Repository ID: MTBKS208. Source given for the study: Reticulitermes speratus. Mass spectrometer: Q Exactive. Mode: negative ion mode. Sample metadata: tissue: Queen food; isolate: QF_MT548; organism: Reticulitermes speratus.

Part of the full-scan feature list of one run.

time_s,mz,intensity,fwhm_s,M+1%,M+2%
727,450.8700,1.3e4,18,-,-
727,469.1605,1.1e4,13,-,-
727,535.8088,9.2e3,155,-,-
727,518.8342,9.0e3,20,-,-
728,492.3575,1.4e4,7,-,-
728,473.8392,9.3e3,47,-,-
728,381.8628,8.5e3,17,-,-
732,266.9532,8.2e3,39,-,-
734,372.9032,9.6e3,134,-,-
741,539.7898,5.3e4,16,-,-
741,529.8053,4.7e4,10,-,-
741,507.8013,3.2e4,10,-,-
741,509.7999,2.2e4,12,-,-
741,496.7925,2.1e4,16,-,-
741,441.7899,1.9e4,7,-,-
741,455.8049,1.1e4,11,-,-
744,371.0072,9.1e3,7,-,-
744,465.8232,8.7e3,93,-,-
744,271.9307,8.5e3,108,-,-
746,320.8664,8.9e3,46,-,-
751,597.3088,4.5e4,12,36,-
753,433.8741,2.1e4,739,-,-
753,374.9918,8.3e3,85,-,-
753,283.9141,8.2e3,53,-,-
757,304.9090,1.8e4,12,-,-
759,540.3341,1.1e4,8,-,-
761,389.8765,8.3e3,101,-,-
767,381.2340,2.8e4,12,-,-
769,407.1898,2.1e4,11,-,-
769,496.1604,9.4e3,13,-,-
769,469.1605,8.2e3,14,-,-
773,417.2133,9.3e3,62,-,-
773,434.1675,8.2e3,49,-,-
773,480.1736,8.2e3,26,-,-
774,617.7720,9.7e3,30,-,-
780,373.8502,8.9e3,142,-,-
783,536.8086,9.5e3,15,-,-
789,364.8718,8.2e3,29,-,-
790,387.8360,9.7e3,32,-,-
790,369.8623,8.3e3,203,-,-
793,488.8312,1.5e4,58,-,-
793,425.2606,1.4e4,8,-,-
793,433.8312,9.7e3,41,-,-
793,336.8812,9.4e3,128,-,-
795,511.7953,7.7e4,7,-,-
795,390.8733,7.5e4,7,17,-
795,469.7836,6.6e4,7,-,-
795,507.8014,4.7e4,7,32,39
795,557.8378,1.6e4,11,-,-
795,274.8603,1.4e4,20,-,-
795,539.7891,1.3e4,11,-,-
795,650.7380,8.5e3,24,-,-
809,440.8881,8.3e3,42,-,-
815,424.7999,9.2e3,22,-,-
817,469.7839,5.3e4,6,-,-
817,500.7877,4.3e4,7,-,-
817,529.8060,1.6e4,12,-,-
817,225.9607,1.4e4,373,-,-
817,539.7865,1.0e4,7,-,-
818,566.3503,2.3e4,8,34,-
819,421.8411,1.1e4,90,-,-
819,518.8349,1.0e4,13,-,-
819,328.9859,9.6e3,13,-,-
819,522.7794,8.8e3,62,-,-
823,235.9211,9.8e3,28,-,-
835,301.2399,1.8e4,9,-,-
835,371.3187,9.8e3,7,-,-
836,401.8553,9.3e3,22,-,-
838,257.2134,2.5e4,9,-,-
842,507.8011,7.9e4,8,35,53
842,390.8727,7.9e4,10,31,-
842,502.7830,7.8e4,9,-,-
842,498.7885,5.6e4,10,-,-
842,366.9076,5.3e4,12,-,-
842,350.8599,4.4e4,12,-,-
842,353.8573,2.6e4,12,-,-
842,494.7931,1.7e4,14,-,-
842,274.8601,1.2e4,12,-,-
842,650.7365,1.2e4,14,-,-
842,428.8281,1.1e4,13,-,-
842,381.8617,1.0e4,11,-,-
842,521.8143,9.8e3,20,-,-
844,338.8761,1.3e4,12,-,-
846,346.8660,1.9e4,15,-,-
846,320.8665,1.4e4,7,-,-
853,478.2969,3.6e4,13,29,-
855,444.8149,8.5e3,52,-,-
857,522.7793,1.1e4,32,-,-
857,574.7731,9.6e3,55,-,-
857,433.8311,9.5e3,10,-,-
857,573.7923,9.0e3,64,-,-
857,427.3093,8.9e3,7,-,-
859,256.9216,8.7e3,16,-,-
860,308.9075,1.1e4,15,-,-
864,321.2121,1.1e4,8,-,-
870,275.9197,8.3e3,195,-,-
873,566.3500,2.1e4,10,-,-
874,469.7836,7.9e4,7,-,-
874,500.7878,6.2e4,11,-,-
874,498.7871,4.9e4,7,-,-
874,507.8012,4.7e4,7,-,-
874,509.8004,2.2e4,11,-,-
874,539.7890,2.1e4,16,-,-
874,320.8667,1.3e4,18,-,-
874,347.8740,1.1e4,25,-,-
876,450.8693,9.9e3,19,-,-
878,378.9832,9.3e3,120,-,-
883,445.8339,8.4e3,30,-,-
885,371.3187,2.7e4,9,22,-
885,537.7865,1.0e4,188,-,-
887,492.8079,1.3e4,109,-,-
890,473.2854,4.2e4,10,-,-
892,281.9514,2.3e4,37,-,-
892,301.2400,1.3e4,10,-,-
892,313.2402,1.2e4,17,-,-
892,260.9979,1.2e4,25,-,-
892,341.1977,1.1e4,22,-,-
892,309.8714,1.1e4,28,-,-
892,249.1506,1.0e4,165,-,-
892,624.7882,1.0e4,13,-,-
892,261.8522,1.0e4,98,-,-
892,378.9199,9.6e3,24,-,-
892,444.8152,9.3e3,21,-,-
892,350.8702,9.2e3,15,-,-
892,430.8377,9.0e3,21,-,-
893,271.2293,1.5e4,14,-,-
893,518.8346,8.3e3,59,-,-
899,366.9077,9.7e4,6,-,-
899,350.8601,8.1e4,6,-,-
899,503.7853,6.2e4,8,-,-
899,379.8660,4.7e4,6,-,-
899,650.7348,3.5e4,11,-,-
899,494.7930,3.4e4,9,-,-
899,385.2983,3.4e4,10,28,-
899,274.8602,2.9e4,10,-,-
899,338.8762,2.8e4,9,-,-
899,449.8484,2.6e4,900,-,-
899,453.8093,2.3e4,6,-,-
899,489.2805,1.8e4,8,-,-
899,418.8479,1.0e4,40,-,-
899,478.8191,1.0e4,8,-,-
899,341.8825,9.0e3,100,-,-
899,506.8050,8.9e3,13,-,-
903,478.2971,3.3e4,12,-,-
908,507.8009,7.3e4,8,-,-
908,366.9074,5.9e4,8,-,-
908,490.8113,3.1e4,127,-,-
908,588.7677,2.4e4,8,-,-
908,350.8697,1.6e4,8,-,-
908,232.9259,1.6e4,10,-,-
910,549.7835,1.8e4,43,-,-
910,445.8340,1.0e4,23,-,-
912,359.9759,1.2e4,19,-,-
916,381.8609,9.5e4,7,-,-
916,250.9831,9.2e4,7,-,-
916,306.8609,8.8e4,7,-,-
916,247.9840,8.6e4,7,-,-
916,290.8555,8.2e4,7,-,-
916,486.8105,7.6e4,9,-,-
916,416.8495,7.3e4,7,-,-
916,432.8234,6.4e4,7,-,-
916,392.8711,6.0e4,11,-,-
916,475.8129,5.7e4,9,-,-
916,568.7753,5.4e4,11,-,-
916,356.8327,4.7e4,7,-,-
916,360.8837,4.7e4,7,-,-
916,344.8672,4.6e4,9,-,-
916,262.8602,4.6e4,9,-,-
916,311.8536,4.2e4,9,-,-
916,455.7910,3.6e4,7,48,69
916,337.8638,3.6e4,16,-,-
916,482.8146,3.3e4,15,-,-
916,321.8740,2.8e4,15,-,-
916,440.7949,2.6e4,27,-,-
916,342.8566,2.6e4,22,-,-
916,336.8815,2.6e4,7,-,-
916,342.8273,2.5e4,10,-,-
916,308.8661,2.5e4,10,-,-
916,341.2718,2.3e4,10,-,-
916,229.9379,2.3e4,9,-,-
916,493.8229,2.3e4,7,-,-
916,591.7660,2.1e4,10,-,-
916,264.0316,1.9e4,7,-,-
916,334.8821,1.9e4,10,-,-
916,369.8460,1.9e4,8,-,-
916,634.7422,1.9e4,11,-,-
916,457.8108,1.8e4,12,-,-
916,389.8775,1.8e4,9,-,-
916,339.8601,1.7e4,7,-,-
916,523.8533,1.7e4,10,-,-
916,317.8820,1.7e4,9,-,-
916,450.8706,1.6e4,9,-,-
916,347.8741,1.6e4,5,-,-
916,428.8285,1.6e4,10,-,-
921,371.3189,4.8e4,9,-,-
921,304.9098,3.2e4,14,31,-
921,459.8077,3.0e4,398,-,-
921,533.8099,2.2e4,414,-,-
921,340.8378,2.1e4,16,-,-
921,350.9132,1.0e4,16,-,-
921,640.7618,9.5e3,13,-,-
923,424.8000,1.5e4,11,-,-
923,582.7499,1.4e4,24,46,-
923,340.8836,8.9e3,19,-,-
923,524.8515,8.6e3,48,-,-
924,377.2391,1.2e4,8,-,-
924,618.7703,1.0e4,39,-,-
924,459.3360,8.7e3,17,-,-
924,342.1196,8.5e3,185,-,-
925,482.7928,2.6e4,18,-,-
925,386.8437,2.1e4,48,-,-
925,420.8232,1.7e4,45,-,-
925,543.7690,9.9e3,11,-,-
933,325.8457,8.6e3,86,-,-
948,369.8721,1.0e4,89,-,-
949,602.7966,9.1e3,57,-,-
954,540.8258,1.8e4,49,-,-
954,634.7427,1.0e4,14,-,-
954,424.8000,9.6e3,25,-,-
955,358.9235,9.0e3,34,-,-
955,395.1322,8.3e3,33,-,-
957,439.8909,8.4e3,90,-,-
961,328.8865,8.6e3,116,-,-
965,371.3189,4.1e4,10,31,-
965,511.7955,2.6e4,9,-,-
966,421.8414,8.7e3,58,-,-
966,396.8929,8.5e3,63,-,-
968,500.7875,1.6e4,8,-,-
968,564.3486,1.4e4,11,-,-
968,407.8284,1.1e4,444,-,-
968,620.7696,9.6e3,16,-,-
968,397.3346,8.6e3,8,-,-
972,640.7618,8.4e3,68,-,-
974,391.8544,1.3e4,264,-,-
974,424.8002,8.8e3,61,-,-
983,411.2545,7.9e4,9,21,-
983,472.2155,7.7e4,8,31,-
983,395.2801,5.3e4,9,23,-
983,427.2177,3.5e4,9,27,-
983,457.2514,2.4e4,8,-,-
983,443.2621,2.3e4,8,-,-
983,479.2425,2.0e4,8,-,-
983,475.2247,1.7e4,9,-,-
983,541.2125,1.4e4,8,-,-
983,540.2032,1.0e4,8,-,-
983,522.1988,9.7e3,8,-,-
983,557.1852,9.5e3,8,-,-
983,556.1776,9.2e3,8,-,-
983,495.2170,8.9e3,8,-,-
985,355.1913,2.5e4,11,-,-
985,278.8872,9.0e3,44,-,-
987,339.2169,2.6e4,9,-,-
987,416.1530,1.1e4,9,-,-
990,400.8379,9.2e3,37,-,-
993,239.1297,9.1e3,67,-,-
995,382.0022,9.9e3,170,-,-
998,698.2913,6.5e4,13,38,-
998,671.2722,1.8e4,11,-,-
1000,303.9151,5.6e4,1071,-,-
1000,733.2635,1.8e4,6,-,-
1000,508.7819,1.6e4,21,-,-
1000,527.7958,1.5e4,20,-,-
1000,462.8817,1.4e4,9,-,-
1000,317.8925,1.4e4,13,-,-
1000,313.2401,1.4e4,13,-,-
1000,672.2752,1.3e4,11,-,-
1000,525.7750,1.2e4,33,-,-
1000,489.8122,1.2e4,18,-,-
1000,271.0086,1.1e4,88,-,-
1000,259.9206,1.1e4,18,-,-
1000,486.8151,1.1e4,6,-,-
1000,256.9216,1.1e4,85,-,-
1000,491.8277,9.0e3,38,-,-
1000,253.1456,8.3e3,21,-,-
1000,232.9263,8.1e3,57,-,-
1010,372.9017,9.1e3,40,-,-
1010,475.8521,8.2e3,19,-,-
1011,498.7890,8.1e4,7,-,-
1011,350.8602,7.3e4,7,-,-
1011,509.8007,6.7e4,10,-,-
1011,504.7848,2.8e4,21,-,-
1011,503.7863,2.6e4,8,-,-
1011,379.8667,2.0e4,7,-,-
1011,494.7928,1.9e4,14,-,-
1011,290.8553,1.9e4,14,-,-
1011,274.8604,1.8e4,17,-,-
1011,338.8765,1.8e4,12,-,-
1011,650.7366,1.4e4,12,-,-
1011,521.8145,1.4e4,7,-,-
1012,618.7694,1.1e4,15,-,-
1018,343.8956,1.1e4,234,-,-
1019,563.1323,8.4e3,15,-,-
1025,273.8944,9.3e3,60,-,-
1031,259.9350,9.7e3,73,-,-
1031,572.7941,8.3e3,286,-,-
1033,379.8655,6.9e4,8,-,-
1033,416.8492,6.5e4,6,-,-
1033,432.8232,6.0e4,6,-,-
1033,338.8762,5.2e4,6,-,-
1033,351.8702,4.3e4,8,-,-
1033,503.7863,4.2e4,6,-,-
1033,290.8553,3.2e4,12,-,-
1033,381.8612,3.0e4,9,-,-
1033,262.8598,2.1e4,9,-,-
1033,505.7845,1.9e4,11,-,-
1033,591.7663,1.6e4,8,-,-
1033,457.7882,1.6e4,9,-,-
1033,453.8093,1.3e4,11,-,-
1033,334.8815,1.2e4,24,-,-
1036,482.7926,1.6e4,10,-,-
1036,332.8622,8.8e3,28,-,-
1038,517.8360,1.8e4,76,-,-
1038,350.9131,1.0e4,7,-,-
1039,524.8511,1.0e4,55,-,-
1039,484.7925,9.6e3,61,-,-
1039,440.8882,9.1e3,100,-,-
1039,395.1324,8.1e3,95,-,-
1041,355.2875,4.2e4,11,-,-
1045,338.8764,8.8e4,11,-,-
1045,505.8052,7.7e4,8,-,-
1045,432.8232,6.8e4,8,-,-
1045,416.8494,6.3e4,8,-,-
1045,381.8609,5.9e4,11,-,-
1045,351.8706,5.5e4,8,-,-
1045,650.7347,5.2e4,14,-,-
1045,510.8018,5.0e4,8,-,-
1045,356.8327,4.2e4,8,-,-
1045,521.8169,4.2e4,11,-,-
1045,290.8555,4.2e4,8,-,-
1045,323.9987,3.8e4,10,-,-
1045,361.8920,3.4e4,8,-,-
1045,360.8833,3.3e4,8,-,-
1045,392.8714,3.3e4,8,-,-
1045,482.8151,2.9e4,8,-,-
1045,344.8672,2.7e4,13,-,-
1045,568.7764,2.6e4,11,-,-
1045,475.8137,2.5e4,8,-,-
1045,474.8375,2.5e4,38,-,-
1045,450.8694,2.1e4,8,-,-
1045,434.8221,2.0e4,9,-,-
1045,342.0092,2.0e4,11,-,-
1045,369.8461,1.9e4,11,-,-
1045,464.8048,1.8e4,13,-,-
1045,360.8531,1.8e4,187,-,-
1045,342.8268,1.7e4,13,-,-
1045,428.8282,1.5e4,9,-,-
1045,434.8960,1.4e4,10,-,-
1045,412.8546,1.3e4,10,-,-
1045,384.0567,1.2e4,9,-,-
1045,418.8483,1.1e4,27,-,-
1045,523.8530,9.6e3,18,-,-
1047,372.9035,9.9e3,30,-,-
1055,627.4161,9.1e3,8,-,-
1057,483.7987,1.5e4,11,-,-
1059,634.7428,1.0e4,20,-,-
1061,350.8600,8.3e4,9,-,-
1061,507.8012,8.2e4,9,-,-
1061,232.9320,6.6e4,8,20,-
1061,509.8005,5.8e4,9,-,-
1061,432.8232,4.5e4,8,-,-
1061,379.8659,3.4e4,8,-,-
1061,229.9379,3.4e4,8,-,-
1061,465.7891,3.4e4,8,-,-
1061,351.8700,2.7e4,9,-,-
1061,503.7857,2.7e4,9,-,-
1061,290.8553,2.3e4,11,-,-
1061,251.9833,2.1e4,11,-,-
1061,338.8759,2.0e4,11,-,-
1061,568.7749,1.5e4,14,-,-
1061,445.8532,1.5e4,11,-,-
1061,582.7499,1.4e4,12,-,-
1061,461.8084,1.3e4,63,-,-
1061,278.8545,9.7e3,8,-,-
1061,262.8595,8.2e3,22,-,-
1075,601.7979,9.3e3,84,-,-
1086,498.7879,9.5e4,8,-,-
1086,507.8012,7.5e4,8,-,-
1086,390.8733,6.5e4,8,-,-
1086,350.8599,3.2e4,8,-,-
1086,503.7865,1.9e4,14,-,-
1086,320.8660,1.5e4,12,-,-
1086,483.7974,1.0e4,17,-,-
1096,427.8581,1.9e4,225,-,-
1106,409.2959,1.7e4,8,-,-
1106,441.2332,9.3e3,7,-,-
1106,550.7818,9.2e3,5,-,-
1108,425.2703,2.0e4,10,-,-
1108,486.2314,1.7e4,7,-,-
1110,653.4317,1.0e4,7,-,-
1110,249.1506,8.2e3,142,-,-
1112,558.7993,1.1e4,207,-,-
1114,512.7979,7.7e4,7,-,-
1114,390.8731,7.3e4,7,-,-
1114,366.9077,5.5e4,7,-,-
1114,350.8599,5.0e4,7,-,-
1114,503.7863,3.3e4,7,-,-
1114,595.7590,1.5e4,10,-,-
1114,338.8763,1.1e4,16,-,-
1114,262.8596,9.5e3,10,-,-
1114,568.7756,8.1e3,17,-,-
